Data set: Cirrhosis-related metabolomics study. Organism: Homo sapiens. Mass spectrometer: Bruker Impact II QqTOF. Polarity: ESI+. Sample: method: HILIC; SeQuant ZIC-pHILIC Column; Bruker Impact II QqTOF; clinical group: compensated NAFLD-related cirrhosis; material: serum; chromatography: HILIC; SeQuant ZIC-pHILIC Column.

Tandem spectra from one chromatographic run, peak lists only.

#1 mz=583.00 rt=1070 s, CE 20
<mass>269.00 254.99 187.00 419.00 433.01 501.00 105.00 515.02 270.01 351.01</mass>
<y>100.00 34.35 33.98 33.67 28.66 24.88 19.36 9.45 5.91 5.90</y>

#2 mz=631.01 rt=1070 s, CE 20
<mass>269.00 433.01 515.02 187.00 501.00 419.00 254.99 105.00 351.01 597.02</mass>
<y>100.00 46.09 29.25 26.66 19.62 19.59 16.66 15.94 12.20 11.94</y>

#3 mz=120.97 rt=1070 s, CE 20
<mass>81.04</mass>
<y>100.00</y>

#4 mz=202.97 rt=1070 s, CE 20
<mass>105.00</mass>
<y>100.00</y>

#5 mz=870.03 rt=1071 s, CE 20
<mass>515.02 433.01 269.00 597.02 679.03 501.00 761.04</mass>
<y>100.00 74.07 68.51 44.51 37.43 37.28 29.32</y>

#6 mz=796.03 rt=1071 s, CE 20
<mass>515.01 269.00 433.01 501.00 597.02 679.02 418.99 516.02 583.01 747.01</mass>
<y>100.00 76.61 59.86 24.66 23.47 16.09 13.11 13.07 10.95 10.82</y>

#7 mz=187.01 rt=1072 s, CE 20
<mass>105.00</mass>
<y>100.00</y>

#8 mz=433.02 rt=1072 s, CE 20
<mass>105.00 269.00 187.00</mass>
<y>100.00 60.30 55.08</y>

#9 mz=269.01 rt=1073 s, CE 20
<mass>105.00 187.00</mass>
<y>100.00 9.20</y>

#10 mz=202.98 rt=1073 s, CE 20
<mass>105.00 120.97</mass>
<y>100.00 22.06</y>

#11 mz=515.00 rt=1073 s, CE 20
<mass>269.00 187.00 105.00 433.01 351.01 515.02 270.01 434.02</mass>
<y>100.00 76.07 52.54 39.77 11.81 9.36 7.59 4.48</y>

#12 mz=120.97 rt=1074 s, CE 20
<mass>81.03</mass>
<y>100.00</y>

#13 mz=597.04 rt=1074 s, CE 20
<mass>269.00 433.01 515.02 187.00 105.00 270.01 351.01 434.02 516.02 597.02</mass>
<y>100.00 47.51 32.91 32.06 15.56 6.71 5.76 5.64 5.02 4.70</y>

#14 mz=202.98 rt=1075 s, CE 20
<mass>105.00 120.97</mass>
<y>100.00 35.42</y>

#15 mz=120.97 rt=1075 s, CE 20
<mass>81.03</mass>
<y>100.00</y>

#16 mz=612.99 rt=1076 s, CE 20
<mass>284.98 448.99 269.00 202.97 530.99 120.97 433.01 187.00 515.02 366.98</mass>
<y>100.00 68.36 39.99 39.28 30.05 16.50 16.46 13.55 11.40 10.26</y>

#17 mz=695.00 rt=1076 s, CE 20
<mass>530.99 284.98 269.00 448.99 433.02 366.98 515.02 695.00 612.99 531.99</mass>
<y>100.00 97.66 69.58 52.64 35.67 24.69 21.72 21.00 15.31 14.49</y>

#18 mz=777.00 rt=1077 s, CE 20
<mass>448.99 284.98 269.00 612.99 530.99 515.02 776.99 433.01 366.98 695.00</mass>
<y>100.00 68.90 56.84 55.66 53.81 50.98 41.92 40.33 28.81 20.40</y>

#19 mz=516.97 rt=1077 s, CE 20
<mass>269.00 187.00 105.00 433.01 351.01 515.02 270.01 434.02</mass>
<y>100.00 72.12 51.66 40.45 10.99 8.36 7.39 5.26</y>

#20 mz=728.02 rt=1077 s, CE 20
<mass>284.98 269.01 433.01 448.98 515.02 530.99 597.02 351.01</mass>
<y>100.00 93.65 92.33 76.90 73.24 49.93 42.72 27.34</y>

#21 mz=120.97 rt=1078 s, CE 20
<mass>81.04</mass>
<y>100.00</y>

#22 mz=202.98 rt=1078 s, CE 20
<mass>120.97 105.00</mass>
<y>100.00 73.05</y>

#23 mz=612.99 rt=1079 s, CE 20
<mass>284.98 448.99 269.01 530.99 202.98 120.97 366.98 515.01 433.01 449.99</mass>
<y>100.00 65.58 42.14 37.38 27.12 19.36 15.15 14.06 12.89 7.60</y>

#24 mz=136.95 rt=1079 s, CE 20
<mass>81.03</mass>
<y>100.00</y>

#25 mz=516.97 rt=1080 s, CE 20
<mass>269.00 187.00 105.00 433.01 351.01 515.02 270.01 434.02</mass>
<y>100.00 66.70 48.29 41.36 12.11 8.34 7.66 5.83</y>

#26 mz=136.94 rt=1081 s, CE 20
<mass>81.03</mass>
<y>100.00</y>

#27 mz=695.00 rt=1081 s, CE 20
<mass>284.98 530.99 448.99 269.00 366.98 695.00 515.02 433.01 532.99 612.99</mass>
<y>100.00 90.82 54.30 37.52 25.46 23.22 21.14 17.87 11.16 11.07</y>

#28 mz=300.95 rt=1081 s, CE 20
<mass>136.94 138.94</mass>
<y>100.00 13.85</y>

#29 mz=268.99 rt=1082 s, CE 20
<mass>105.00 187.00</mass>
<y>100.00 9.80</y>

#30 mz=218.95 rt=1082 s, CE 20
<mass>136.95 138.94</mass>
<y>100.00 23.18</y>

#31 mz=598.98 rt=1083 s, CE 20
<mass>269.00 433.01 515.02 187.00 105.00 284.98 270.01 434.02 351.01 202.98</mass>
<y>100.00 50.44 30.59 26.56 12.12 10.33 7.21 5.97 5.62 4.01</y>

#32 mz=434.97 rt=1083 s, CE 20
<mass>105.00 269.01 187.00 270.01 120.97</mass>
<y>100.00 64.60 53.32 6.16 4.18</y>

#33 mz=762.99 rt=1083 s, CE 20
<mass>433.01 269.01 515.02 597.02 284.98 761.03 448.99 679.02 351.01 434.02</mass>
<y>100.00 88.77 65.48 58.69 28.17 21.73 19.35 17.81 17.04 16.32</y>

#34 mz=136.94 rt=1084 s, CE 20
<mass>81.04</mass>
<y>100.00</y>

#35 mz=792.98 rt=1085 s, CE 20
<mass>448.99 284.98 300.95 464.96 628.97 530.99 546.96 792.98 612.99 433.01</mass>
<y>100.00 84.52 80.66 75.49 73.24 70.70 47.41 44.29 32.18 30.96</y>

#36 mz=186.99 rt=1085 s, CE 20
<mass>105.00</mass>
<y>100.00</y>

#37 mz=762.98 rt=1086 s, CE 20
<mass>433.01 269.00 515.01 597.02 284.98 679.02 448.99 761.02 598.98 434.97</mass>
<y>100.00 77.05 59.57 43.41 33.67 22.46 21.53 21.30 19.17 17.96</y>

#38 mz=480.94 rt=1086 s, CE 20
<mass>136.95 269.00 105.00 284.98 120.97 218.95 187.00 202.98 300.95 448.99</mass>
<y>100.00 73.58 61.77 53.22 38.09 36.67 29.66 28.12 26.93 23.57</y>

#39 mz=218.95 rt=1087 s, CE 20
<mass>136.95 138.94 120.97 98.98</mass>
<y>100.00 14.36 6.84 4.87</y>

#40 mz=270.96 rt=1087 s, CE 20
<mass>105.00 187.00</mass>
<y>100.00 9.36</y>

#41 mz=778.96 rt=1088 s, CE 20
<mass>448.99 284.98 530.99 613.00 433.01 269.00 777.00 464.96 300.95 515.02</mass>
<y>100.00 92.14 61.43 45.29 30.96 25.02 22.74 21.03 20.41 17.93</y>

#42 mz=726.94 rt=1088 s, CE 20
<mass>300.95 284.98 464.96 562.94 316.93 546.96 448.99 136.94 382.96 269.01</mass>
<y>100.00 74.07 67.87 57.37 55.52 53.27 42.02 31.05 29.03 26.07</y>

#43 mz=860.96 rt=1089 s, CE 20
<mass>530.99 448.99 515.01 859.00 695.00 284.98 433.01 860.96 546.96 366.98</mass>
<y>100.00 95.36 54.54 53.27 49.83 48.71 37.77 35.69 33.23 26.98</y>

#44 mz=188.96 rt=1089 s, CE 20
<mass>105.00</mass>
<y>100.00</y>

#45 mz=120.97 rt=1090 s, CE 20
<mass>81.03</mass>
<y>100.00</y>

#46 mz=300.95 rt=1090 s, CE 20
<mass>136.95 138.94 218.95</mass>
<y>100.00 11.77 4.29</y>

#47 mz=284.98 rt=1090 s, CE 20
<mass>120.97 105.00 202.98 136.94 122.97 122.93</mass>
<y>100.00 20.30 13.71 8.82 8.53 5.53</y>

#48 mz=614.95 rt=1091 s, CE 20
<mass>284.98 448.99 530.99 202.98 269.01 300.95 120.97 136.95 450.94 464.96</mass>
<y>100.00 51.37 31.37 28.83 27.88 18.79 16.82 15.03 12.30 10.76</y>

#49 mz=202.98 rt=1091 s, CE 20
<mass>120.97 105.00 122.97</mass>
<y>100.00 21.50 14.50</y>

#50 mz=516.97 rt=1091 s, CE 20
<mass>269.00 187.00 433.01 105.00 120.97 284.98 351.01 202.98 270.96 434.97</mass>
<y>100.00 68.55 48.19 33.89 23.52 22.17 17.30 17.07 15.77 12.18</y>

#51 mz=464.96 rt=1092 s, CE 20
<mass>136.95 300.95 218.95 284.98 120.97 202.98 138.94 302.95</mass>
<y>100.00 44.80 20.29 18.41 15.41 12.77 11.51 5.39</y>

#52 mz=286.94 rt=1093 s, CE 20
<mass>120.97 105.00 136.95 202.98 122.97 122.93</mass>
<y>100.00 14.42 12.05 12.04 11.05 9.52</y>

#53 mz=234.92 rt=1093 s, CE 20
<mass>136.94</mass>
<y>100.00</y>

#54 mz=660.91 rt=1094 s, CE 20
<mass>300.95 136.95 316.93 480.94 562.94 284.98 218.95 269.00</mass>
<y>100.00 76.32 68.80 55.03 53.86 50.59 44.41 36.52</y>

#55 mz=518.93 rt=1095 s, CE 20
<mass>284.98 270.96 120.97 202.97 136.94 434.97 269.00 187.00 254.99</mass>
<y>100.00 81.01 79.83 68.51 59.91 51.66 43.68 33.42 21.46</y>

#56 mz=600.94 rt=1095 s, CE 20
<mass>284.98 270.96 269.01 434.97 448.99 120.97 516.97 136.94 202.98 286.94</mass>
<y>100.00 47.00 40.31 36.62 32.69 32.10 29.47 25.54 25.46 19.48</y>

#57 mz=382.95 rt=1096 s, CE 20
<mass>136.95 218.95 120.97 300.95 138.94 202.98 284.98 122.93</mass>
<y>100.00 20.48 17.93 16.16 11.15 10.45 9.48 4.09</y>

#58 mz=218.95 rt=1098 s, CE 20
<mass>136.95 138.94 120.97 98.98</mass>
<y>100.00 16.43 7.50 5.51</y>

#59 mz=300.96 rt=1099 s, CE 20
<mass>136.95 138.94 218.95 120.97</mass>
<y>100.00 13.55 5.03 4.46</y>

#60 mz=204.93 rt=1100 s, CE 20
<mass>120.97</mass>
<y>100.00</y>

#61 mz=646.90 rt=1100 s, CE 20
<mass>300.95 136.94 316.93 464.96 284.98 218.95 480.94 546.96 562.94</mass>
<y>100.00 69.19 57.32 45.39 45.12 43.41 39.01 35.11 20.94</y>

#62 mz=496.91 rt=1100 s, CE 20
<mass>136.94 316.93 218.95 234.92 300.96</mass>
<y>100.00 26.93 22.95 15.58 13.31</y>

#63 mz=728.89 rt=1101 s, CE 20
<mass>300.95 562.94 316.93 464.96 218.95 546.96</mass>
<y>100.00 56.64 50.00 37.55 35.16 28.78</y>

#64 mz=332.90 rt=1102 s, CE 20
<mass>136.95</mass>
<y>100.00</y>

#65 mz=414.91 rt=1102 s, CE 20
<mass>136.94 316.93 218.95 234.92</mass>
<y>100.00 23.69 21.33 15.36</y>

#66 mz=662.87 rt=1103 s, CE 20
<mass>136.95 300.95 316.93 480.93 218.95</mass>
<y>100.00 82.37 79.93 63.57 43.82</y>

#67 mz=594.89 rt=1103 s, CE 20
<mass>136.95 316.93</mass>
<y>100.00 91.85</y>

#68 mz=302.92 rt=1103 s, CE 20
<mass>136.94 138.94 122.93 120.97 218.95 137.95</mass>
<y>100.00 20.53 8.06 5.45 4.50 4.06</y>

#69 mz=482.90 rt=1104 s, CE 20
<mass>136.95 316.93 218.95 300.95 138.94 318.93 234.92 122.93</mass>
<y>100.00 24.27 23.61 19.81 18.01 9.59 8.68 7.82</y>

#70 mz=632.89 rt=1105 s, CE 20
<mass>300.95 136.94 466.92 450.95 218.95 286.94 302.91</mass>
<y>100.00 79.44 60.84 50.29 49.17 47.00 46.17</y>

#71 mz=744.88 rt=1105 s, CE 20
<mass>316.93</mass>
<y>100.00</y>

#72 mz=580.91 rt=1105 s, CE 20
<mass>316.93 136.94 218.95 300.95 480.93 234.92</mass>
<y>100.00 99.46 81.35 40.45 37.21 33.33</y>

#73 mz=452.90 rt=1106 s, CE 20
<mass>136.94 122.93 286.94 300.95 218.95 120.97 138.94</mass>
<y>100.00 43.82 22.75 19.90 19.76 18.36 15.94</y>

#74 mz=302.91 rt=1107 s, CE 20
<mass>136.94 138.94 122.93 218.95 120.97</mass>
<y>100.00 21.62 8.17 4.90 4.84</y>

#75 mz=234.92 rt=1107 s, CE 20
<mass>136.95</mass>
<y>100.00</y>

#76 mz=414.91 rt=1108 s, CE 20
<mass>136.95 234.92 218.95</mass>
<y>100.00 24.69 21.19</y>

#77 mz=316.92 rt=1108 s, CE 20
<mass>136.95 138.94 218.95</mass>
<y>100.00 11.64 4.69</y>

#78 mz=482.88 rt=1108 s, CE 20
<mass>136.95 300.95 218.95 316.93 138.94</mass>
<y>100.00 25.88 22.20 17.44 15.59</y>

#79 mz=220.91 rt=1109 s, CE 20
<mass>136.94 138.94</mass>
<y>100.00 24.85</y>

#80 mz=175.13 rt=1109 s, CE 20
<mass>70.07</mass>
<y>100.00</y>

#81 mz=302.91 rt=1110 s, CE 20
<mass>136.95 138.94 122.93</mass>
<y>100.00 20.17 11.32</y>

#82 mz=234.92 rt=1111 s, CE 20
<mass>136.94</mass>
<y>100.00</y>

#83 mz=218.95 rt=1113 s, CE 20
<mass>136.95 138.94 98.98</mass>
<y>100.00 15.00 12.68</y>

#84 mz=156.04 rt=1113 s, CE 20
<mass>98.98</mass>
<y>100.00</y>

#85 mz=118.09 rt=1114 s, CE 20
<mass>118.09</mass>
<y>100.00</y>

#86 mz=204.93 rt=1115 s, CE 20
<mass>122.93</mass>
<y>100.00</y>

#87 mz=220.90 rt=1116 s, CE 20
<mass>136.94 138.94</mass>
<y>100.00 28.08</y>

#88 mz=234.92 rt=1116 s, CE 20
<mass>136.94</mass>
<y>100.00</y>

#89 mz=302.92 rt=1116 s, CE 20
<mass>136.95 122.93 138.95</mass>
<y>100.00 25.93 14.64</y>

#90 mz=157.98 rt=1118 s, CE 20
<mass>98.98</mass>
<y>100.00</y>

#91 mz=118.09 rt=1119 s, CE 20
<mass>118.09</mass>
<y>100.00</y>

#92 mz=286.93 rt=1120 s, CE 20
<mass>120.97 136.95 122.93</mass>
<y>100.00 77.00 66.55</y>

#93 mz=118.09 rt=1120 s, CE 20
<mass>118.09</mass>
<y>100.00</y>

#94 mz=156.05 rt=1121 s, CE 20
<mass>98.98</mass>
<y>100.00</y>

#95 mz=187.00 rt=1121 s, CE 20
<mass>105.00</mass>
<y>100.00</y>

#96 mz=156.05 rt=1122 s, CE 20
<mass>98.98</mass>
<y>100.00</y>

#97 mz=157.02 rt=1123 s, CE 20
<mass>98.98</mass>
<y>100.00</y>

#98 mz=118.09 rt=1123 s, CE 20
<mass>118.09</mass>
<y>100.00</y>

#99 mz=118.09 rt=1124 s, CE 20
<mass>118.09</mass>
<y>100.00</y>

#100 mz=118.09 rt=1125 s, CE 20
<mass>118.09</mass>
<y>100.00</y>

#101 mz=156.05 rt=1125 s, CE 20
<mass>98.98</mass>
<y>100.00</y>

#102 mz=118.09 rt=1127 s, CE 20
<mass>118.09</mass>
<y>100.00</y>

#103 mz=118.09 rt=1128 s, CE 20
<mass>118.09</mass>
<y>100.00</y>

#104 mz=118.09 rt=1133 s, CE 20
<mass>118.09</mass>
<y>100.00</y>

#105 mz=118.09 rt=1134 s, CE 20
<mass>118.09</mass>
<y>100.00</y>

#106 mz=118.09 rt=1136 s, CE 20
<mass>118.09</mass>
<y>100.00</y>

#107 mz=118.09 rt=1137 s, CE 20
<mass>118.09</mass>
<y>100.00</y>

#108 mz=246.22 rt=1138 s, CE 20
<mass>246.21</mass>
<y>100.00</y>

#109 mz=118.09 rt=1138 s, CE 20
<mass>118.09</mass>
<y>100.00</y>

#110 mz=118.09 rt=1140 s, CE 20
<mass>118.09</mass>
<y>100.00</y>

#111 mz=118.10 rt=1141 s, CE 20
<mass>118.09</mass>
<y>100.00</y>

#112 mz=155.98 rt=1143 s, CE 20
<mass>98.98</mass>
<y>100.00</y>

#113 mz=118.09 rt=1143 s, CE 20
<mass>118.09</mass>
<y>100.00</y>

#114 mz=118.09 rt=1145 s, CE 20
<mass>118.09</mass>
<y>100.00</y>

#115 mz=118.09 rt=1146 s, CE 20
<mass>118.09</mass>
<y>100.00</y>

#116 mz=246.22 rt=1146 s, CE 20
<mass>246.21</mass>
<y>100.00</y>

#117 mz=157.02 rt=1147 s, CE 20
<mass>98.98</mass>
<y>100.00</y>

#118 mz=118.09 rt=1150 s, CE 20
<mass>118.09</mass>
<y>100.00</y>
